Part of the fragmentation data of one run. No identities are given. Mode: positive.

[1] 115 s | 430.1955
86.0660 7
105.0417 4
110.0459 3
116.0431 3
120.0528 6
124.9914 6
127.0065 19
156.0551 3
169.0736 3
171.0624 3
183.0877 5
197.0756 4
198.0712 3
215.1249 3
227.0913 3
228.0854 3
264.1064 8
268.1054 4
291.0997 8
292.1201 3
309.1142 90
310.1185 22
311.1112 9
325.1097 9
327.1257 100
328.1294 22
329.1321 11
343.1225 7
343.1525 5
353.0990 3
368.1924 9
369.1979 3
371.1209 3
386.2018 43
387.2066 9
430.1928 4

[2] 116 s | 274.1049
85.0086 4
88.0122 2
103.0165 2
116.0475 3
129.0430 3
129.0798 3
131.0166 2
139.0523 2
143.0489 5
144.0570 100
145.0599 8
154.0413 19
155.0502 4
155.9524 2
156.0571 7
170.0383 8
171.0685 13
173.0225 2
182.0379 10
209.1013 4
211.0705 3
213.0923 2
257.0740 3

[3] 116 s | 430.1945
124.9891 3
126.0326 2
127.0079 11
129.0706 2
144.0568 3
172.0759 2
173.0675 2
175.0370 2
185.0796 2
198.0728 3
201.1012 2
216.0848 2
225.0781 2
228.0808 4
229.1009 4
264.1119 3
268.0836 2
286.0776 2
291.1013 8
309.1147 70
310.1205 10
311.1176 6
325.1066 3
327.1252 100
328.1275 25
329.1263 10
330.1296 2
343.1225 7
343.1519 7
344.1602 3
368.1901 9
370.1829 2
371.1194 4
386.2018 32
387.2035 8
430.1893 3

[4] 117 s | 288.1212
70.0328 1
86.0641 2
98.9461 1
99.0265 9
100.0303 1
109.0024 1
129.0437 3
130.0400 4
142.0966 1
143.0504 3
143.1037 1
144.0573 100
145.0369 2
145.0603 11
146.0632 3
154.0416 11
155.0468 2
156.0576 12
157.0600 2
158.0606 1
170.0390 10
171.0704 14
172.0759 2
173.0844 2
174.0695 1
182.0403 7
182.0953 1
183.0421 2
214.0916 2
225.0847 2
259.0566 2
271.0872 1

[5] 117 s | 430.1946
72.0490 3
112.0595 2
120.0555 4
124.9916 4
127.0069 9
129.0764 4
144.0553 4
155.0623 2
185.1413 3
199.0741 3
228.0862 3
237.1064 2
239.1205 3
246.1022 2
263.1081 3
264.1044 2
265.1092 2
291.1055 5
292.1060 3
309.1141 67
310.1165 18
311.1140 6
325.1117 4
327.1268 100
328.1288 22
329.1263 6
340.1807 2
343.1227 4
344.1560 3
368.1963 8
369.1920 4
371.1188 3
384.1822 2
386.2006 31
387.2067 8
415.2538 2

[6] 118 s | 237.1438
84.0509 11
86.0633 3
91.0269 2
98.9477 6
119.0575 2
120.0579 3
130.9737 5
135.0753 2
137.0828 83
137.1661 2
138.0854 5
144.0561 5
148.9881 3
161.0245 3
175.0375 2
177.1201 2
178.0508 7
178.1210 4
186.9140 2
195.0893 4
235.1371 5
237.1431 100

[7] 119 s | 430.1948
70.0333 3
84.0135 3
86.0657 9
99.0155 3
116.0454 4
120.0553 7
124.9893 6
127.0081 16
129.0755 6
136.0498 4
140.0457 5
144.0562 4
150.0668 3
165.0315 4
166.0628 4
172.0501 4
185.0750 6
198.0744 4
203.0793 4
228.0870 9
264.1078 7
291.1035 14
300.1451 3
309.1146 77
310.1148 18
311.1122 3
325.1151 5
327.1263 100
328.1284 30
329.1243 11
343.1208 11
343.1555 9
368.1934 10
386.2016 43
387.2085 6
388.2151 4

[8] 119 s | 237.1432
87.0691 2
95.0342 3
105.0427 5
133.0044 3
136.0351 2
136.9985 2
137.0827 98
138.0855 6
140.0832 3
144.0621 5
177.0826 2
177.1129 2
178.0509 4
193.0783 3
194.0947 2
195.0940 6
237.1437 100

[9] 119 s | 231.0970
79.0247 7
84.9314 6
118.0408 7
118.8934 5
128.0324 4
130.0396 12
131.0588 5
143.0487 43
144.0570 39
146.0310 6
154.0012 5
154.0404 21
156.0606 9
157.0428 6
157.0678 11
158.0742 100
159.0773 5
168.0586 28
172.0505 7
182.0751 6
186.0696 5
214.0697 7

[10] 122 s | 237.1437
84.0501 21
86.0648 2
91.0233 2
95.0318 6
96.0403 2
98.9459 3
105.0421 2
110.9494 2
119.0204 2
120.0545 3
130.9785 2
136.0753 3
137.0828 100
138.0824 4
139.9770 2
144.0582 9
163.1007 2
177.0292 2
177.1197 2
191.1340 2
193.0752 2
237.1438 69

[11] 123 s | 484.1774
70.0345 6
116.0443 7
133.0229 3
136.0435 7
157.0745 3
163.0217 4
171.0975 3
182.0615 5
187.0884 4
191.0506 100
192.0524 11
213.0686 3
213.1075 4
215.1183 5
218.0589 5
219.0470 70
220.0508 7
237.0600 14
240.1004 3
273.1118 5
311.1025 3
338.0260 5
349.1640 3
361.0678 7
365.1293 4
379.0508 3
388.0610 6
389.0668 9
482.2097 5

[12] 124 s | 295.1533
70.0336 1
84.0507 1
91.0258 15
92.0257 2
98.9494 2
107.0567 2
118.0373 2
119.0224 21
120.0258 2
120.0550 7
121.0597 2
126.0289 2
130.0374 2
135.0892 2
136.0511 100
137.0548 10
146.0524 2
151.0865 2
161.0853 2
162.0352 2
249.1044 1
295.1510 3

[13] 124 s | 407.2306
69.0362 6
86.0668 31
97.0236 5
116.0409 6
120.0546 8
128.0821 9
132.0764 10
148.0349 6
157.0871 6
164.0851 50
166.0996 6
173.0676 6
194.0975 10
196.1135 30
197.1145 8
199.0504 9
200.1099 13
210.0940 9
212.1105 36
213.1102 15
214.1178 9
230.1226 76
231.1251 22
245.1703 7
258.1176 8
259.1189 8
277.1791 17
305.1725 6
323.1841 100
324.1891 11
353.1980 21
354.1955 6
371.2121 22
372.2123 12
389.2247 10
405.1472 7

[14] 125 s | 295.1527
69.0366 1
86.0686 2
91.0248 17
92.0277 2
109.0414 1
118.0374 2
119.0227 21
120.0546 2
121.0400 2
136.0513 100
137.0546 7
181.0396 1
239.0543 1

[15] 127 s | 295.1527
86.0666 2
91.0250 17
92.0286 2
118.0383 2
119.0233 17
120.0270 2
136.0512 100
137.0542 8

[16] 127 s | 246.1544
84.0502 9
84.9984 100
86.0637 7
88.0103 6
116.0459 9
116.0806 7
124.9958 5
129.0762 6
130.0275 6
144.0594 13
144.0782 17
154.0645 6
156.0712 5
171.9884 5
177.0563 6
182.0760 9
187.0742 11
228.0848 11
244.2133 5

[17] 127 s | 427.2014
70.0333 6
86.0662 5
110.0460 8
116.0445 12
120.0533 7
124.9903 6
127.0067 23
129.0762 6
144.0561 6
150.0685 54
154.0646 5
166.0648 14
180.0805 10
182.0972 14
198.0932 14
200.1088 6
213.1071 5
216.1060 63
217.1061 10
228.0840 9
244.0781 7
291.1029 11
292.1030 7
309.1157 47
310.1207 11
327.1269 100
328.1266 12
337.1448 7
343.1539 67
344.1570 12
368.1905 10
373.1656 13
386.2019 30
387.2110 9
391.1756 21
409.1963 6

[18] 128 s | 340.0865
84.0514 2
86.0683 1
100.0090 1
110.0434 3
116.0429 2
121.0739 1
129.0774 2
130.0614 2
134.0226 2
136.0379 2
148.9941 9
149.9767 1
156.0541 4
161.0382 2
176.9918 16
177.9941 3
194.0095 1
196.0051 1
200.1083 2
201.1131 2
204.9890 1
209.0198 24
210.0197 2
224.0356 1
225.0156 1
237.0166 100
238.0186 9
239.0152 4
245.0460 1
253.0139 5
254.0078 1
269.0504 1
292.1454 1
296.0925 17
297.0940 2
338.0922 2

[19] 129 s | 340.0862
84.0132 3
84.0518 4
86.0658 6
110.0428 3
120.0570 3
124.0125 2
125.9977 2
134.0231 2
136.0546 3
138.0687 2
144.0551 2
148.9937 8
149.9778 2
150.0076 3
159.0194 2
161.0402 3
169.1117 2
176.9918 11
179.0033 2
185.0731 3
195.0953 2
201.1023 3
204.9842 2
209.0185 33
210.0268 2
217.0571 2
235.0693 2
237.0170 100
238.0239 7
239.0165 4
253.0118 5
254.0169 2
279.0980 2
281.0149 2
296.0935 19
297.0999 2

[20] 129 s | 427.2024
84.0516 5
86.0671 13
116.0429 8
120.0525 6
124.9907 8
127.0087 14
129.0752 5
150.0683 42
166.0649 9
182.0976 10
183.1308 6
184.0686 6
198.0945 15
207.0926 13
215.1208 6
216.1053 46
217.1072 6
225.1046 11
228.0845 7
244.0814 8
246.0934 6
265.1429 9
291.0998 8
309.1135 56
310.1178 12
327.1276 100
328.1277 17
343.1143 7
343.1554 54
344.1581 14
345.1664 11
368.1851 9
373.1671 16
386.2020 23
391.1773 15
409.1906 5

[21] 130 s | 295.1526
86.0671 2
91.0248 16
92.0276 1
107.0227 1
118.0391 2
119.0227 21
120.0263 2
121.0389 1
136.0513 100
137.0544 7
207.0732 1

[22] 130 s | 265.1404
70.0330 2
72.0492 40
73.0496 1
84.0520 1
84.9290 1
84.9993 3
86.0661 1
98.9521 1
103.0259 7
105.0055 2
105.0428 2
107.0207 3
110.0441 1
112.9976 1
116.0450 6
120.0545 100
121.0576 9
122.0447 2
127.0068 1
130.0406 1
130.9747 1
131.0220 2
132.0563 1
135.0667 2
137.0370 1
144.0567 3
146.0381 3
149.0349 3
153.0807 5
161.0360 2
164.0471 3
166.0650 16
167.0672 2
168.0593 2
222.0863 4
228.0832 5

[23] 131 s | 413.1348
70.0332 2
86.0650 2
102.0288 2
110.0442 4
114.0254 2
116.0435 4
120.0381 3
122.0430 1
129.0737 2
133.0227 1
136.0377 100
137.0414 11
143.0963 2
148.0367 2
159.0526 2
162.0192 63
163.0191 6
183.0963 3
185.0700 1
187.0869 3
201.1056 4
204.1048 6
213.0675 2
213.1034 4
214.1074 2
217.0923 1
228.1215 2
248.0746 2
253.0625 1
255.0562 2
256.0585 1
268.0824 2
281.0326 1
281.0847 31
282.0896 7
298.0879 2

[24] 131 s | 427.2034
86.0660 10
116.0441 16
127.0057 17
129.0765 8
136.0515 11
150.0686 37
180.0804 11
182.0984 8
187.1230 9
198.0955 9
201.1070 7
207.0934 29
208.0979 9
209.1163 9
215.1206 9
216.1054 34
217.1021 11
228.0803 7
244.0795 11
252.1196 15
267.1287 7
291.1058 11
292.1074 8
298.1172 8
309.1153 67
310.1146 12
327.1277 100
328.1296 15
343.1213 8
343.1545 37
344.1578 11
373.1674 10
386.2026 29
391.1798 13
409.2127 37
410.2169 15

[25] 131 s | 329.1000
70.0332 13
72.0484 8
81.0131 11
86.0666 24
110.0442 60
114.9938 12
116.0453 25
120.0557 7
122.0454 40
123.0534 100
124.0615 21
127.0253 10
129.0771 7
137.0573 23
139.0726 15
144.0230 10
144.0572 8
148.0628 9
149.0697 7
161.0710 9
167.0712 10
170.0467 10
177.0925 18
185.1450 23
187.1213 8
191.1102 25
204.0965 8
221.1275 10
222.1297 7
223.0811 10
227.0972 7
241.0516 7
253.0951 42
281.0932 17
311.1506 7
329.0983 46

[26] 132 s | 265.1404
70.0334 4
72.0492 48
73.0518 3
84.9983 9
85.9994 1
91.0261 2
103.0262 10
104.0308 2
105.0077 4
107.0216 3
110.0443 2
116.0440 6
117.0443 2
120.0548 100
121.0580 9
122.0448 1
123.0670 3
127.0073 1
131.0252 2
134.0348 1
136.0341 1
144.0284 2
144.0566 4
149.0365 2
153.0799 8
156.0578 2
160.0566 1
164.0477 1
166.0652 12
167.0696 1
168.0590 3
175.9637 1
179.0983 1
222.0865 2
228.0850 7
229.0894 1

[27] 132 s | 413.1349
72.0502 2
84.0512 1
86.0657 4
95.0312 1
110.0455 2
116.0443 6
120.0397 7
124.9946 1
129.0796 2
136.0373 100
137.0383 8
145.0496 1
156.0540 2
157.0734 1
159.0539 1
162.0194 62
163.0223 8
171.0990 1
183.0943 1
201.1074 2
203.0847 2
213.1083 2
229.1028 2
235.0831 1
238.0852 1
239.1077 1
240.1346 1
242.0999 1
265.0844 1
268.0900 2
281.0852 34
282.0878 3
298.0926 1
310.1670 1
367.1919 1
394.1591 2

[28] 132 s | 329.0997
70.0323 12
72.0499 6
81.0137 6
86.0664 26
110.0449 66
111.0286 7
116.0451 32
120.0568 7
122.0448 24
123.0529 100
124.0586 15
127.0238 13
130.0614 8
137.0574 19
138.0626 6
139.0738 9
144.0239 13
148.0666 8
156.0558 6
160.0656 7
162.0710 7
163.0749 6
167.0707 14
170.0375 8
174.0822 10
185.1434 24
191.1096 15
195.0417 6
209.0176 6
219.1103 10
221.1227 18
223.0813 9
253.0963 36
254.0978 6
281.0928 12
329.0997 46

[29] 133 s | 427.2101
70.0312 6
112.0583 7
120.0549 8
126.0289 6
127.0074 11
129.0774 7
150.0679 23
175.0993 14
179.0965 11
185.0770 11
198.0936 11
207.0951 64
216.1050 24
217.1029 10
222.1087 7
224.1245 7
225.1073 16
228.0841 8
235.0923 12
244.0825 8
252.1189 15
291.1059 12
298.1206 6
309.1161 61
310.1179 12
327.1264 100
328.1298 8
343.1215 7
343.1541 25
350.1639 10
386.2034 21
387.2071 8
391.1740 7
391.2095 6
409.2110 43
410.2173 8

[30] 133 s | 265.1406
70.0340 4
72.0487 20
79.0233 2
84.0515 3
84.9989 23
98.9490 2
103.0262 12
105.0049 4
105.0214 2
106.0064 2
107.0215 2
116.0437 13
117.0498 2
120.0547 100
121.0583 5
123.0214 2
123.0674 6
128.0377 2
131.0237 2
132.0582 3
135.0677 3
144.0559 8
145.0413 2
146.0375 2
153.0796 28
157.0482 2
158.0472 2
166.0645 7
167.0527 2
168.0584 4
169.0651 2
182.0745 5
207.0471 3
222.0861 4
228.0853 18
229.0900 2

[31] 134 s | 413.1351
86.0669 1
110.0441 1
116.0451 2
119.0108 2
120.0397 6
136.0374 100
137.0402 9
162.0190 78
163.0219 6
201.1044 2
229.1003 1
268.0900 2
281.0853 35
282.0883 6
309.1113 1

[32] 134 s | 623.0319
213.1072 4
269.9218 4
310.1631 7
331.9415 8
351.9500 5
393.9625 19
407.2219 5
413.9671 12
415.9681 12
455.9805 13
457.9800 4
475.9890 17
477.9841 30
478.9806 4
540.0037 80
541.0074 11
558.0145 24
623.0312 100

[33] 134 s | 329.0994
70.0322 12
72.0503 6
81.0142 12
84.0509 8
86.0667 26
110.0444 60
116.0440 25
120.0546 12
122.0465 30
123.0536 100
124.0604 19
127.0248 7
137.0581 23
139.0733 10
144.0230 11
144.0576 6
148.0642 6
167.0703 8
170.0391 8
174.0790 9
177.0915 9
178.0962 6
185.1437 18
186.1483 5
191.1078 23
204.0938 8
215.1215 6
219.1050 5
221.1221 10
222.1290 6
223.0831 7
239.0937 9
253.0964 38
254.0989 5
281.0913 10
329.0980 36

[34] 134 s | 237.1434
81.0148 2
82.0206 2
84.0520 2
98.9467 2
120.0563 1
123.0661 100
124.0690 7
127.0202 1
130.0406 1
132.0565 1
137.0838 1
144.0563 3
179.0609 1
181.0771 2
237.1436 84

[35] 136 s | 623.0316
213.1059 7
310.1647 10
331.9439 7
351.9526 4
393.9630 15
407.2211 10
413.9703 9
415.9674 10
455.9814 12
457.9810 4
475.9892 16
477.9852 28
478.9831 4
540.0046 81
541.0095 7
558.0144 21
623.0320 100

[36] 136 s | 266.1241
70.0314 3
84.0509 5
84.9981 100
86.0042 3
86.0668 4
95.0233 3
98.9482 5
105.0062 23
106.0368 2
116.0435 12
117.0451 3
119.0642 3
120.0546 16
121.0340 3
121.0592 10
122.0445 2
123.0170 3
123.0652 8
132.0560 5
134.0339 5
135.0667 4
136.0362 6
144.0771 9
151.0392 3
152.0436 4
153.0795 26
164.0495 3
176.0888 2
192.0760 2
202.1059 2
207.0449 12
220.1147 17
221.1090 3
222.0854 7
248.1113 14
266.1252 12

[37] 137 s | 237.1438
81.0154 1
82.0217 1
120.0540 2
123.0660 100
124.0695 7
129.0425 3
132.0548 1
135.0680 1
143.0502 2
144.0583 18
145.0596 5
155.0376 2
156.0582 5
157.0623 1
158.0747 3
163.0632 2
163.1058 1
180.0688 1
181.0762 4
200.0878 3
237.1431 76

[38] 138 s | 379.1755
70.0333 84
71.0373 5
84.0130 2
86.0667 6
95.0310 3
102.0271 2
110.0467 3
112.0601 100
113.0620 6
120.0535 3
123.0196 2
129.0771 6
136.0373 41
137.0398 2
141.0767 2
144.0578 9
145.0626 2
155.0599 2
156.0564 3
169.0760 2
169.1146 2
173.1088 4
178.1139 2
185.0755 3
188.0734 10
191.0140 2
199.0894 2
209.0727 2
213.0673 3
213.1096 3
229.0005 5
230.1228 4
232.0439 3
268.0891 8
279.1374 2
379.1755 2

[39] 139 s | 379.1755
70.0329 98
71.0355 3
84.0127 2
84.0504 4
86.0673 5
102.0260 2
110.0462 2
112.0599 100
113.0625 11
116.0414 2
129.0767 4
130.0759 2
136.0369 39
137.0411 4
144.0566 12
145.0611 2
155.0934 1
167.0966 2
169.0740 2
170.1168 2
173.0871 5
175.0981 1
185.0725 2
186.1041 2
188.0736 7
195.0948 1
205.0582 2
206.0779 2
215.0636 2
228.9955 6
234.1293 2
252.0722 4
268.0906 11
269.0888 2
299.0903 2
379.1742 2

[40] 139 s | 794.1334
144.0571 100
145.0607 12
173.0863 92
174.0894 13
622.0289 31
623.0341 4

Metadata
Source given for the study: Several mushrooms species
Instrument: impact HD
Sample: setting: wild collected, mushroom festival, rural; material: mushroom fruiting body tissue; extract: methanol
Project: Mount Pisgah Mushrooms 2019 Samples
Keywords: Mushrooms, Mount Pisgah
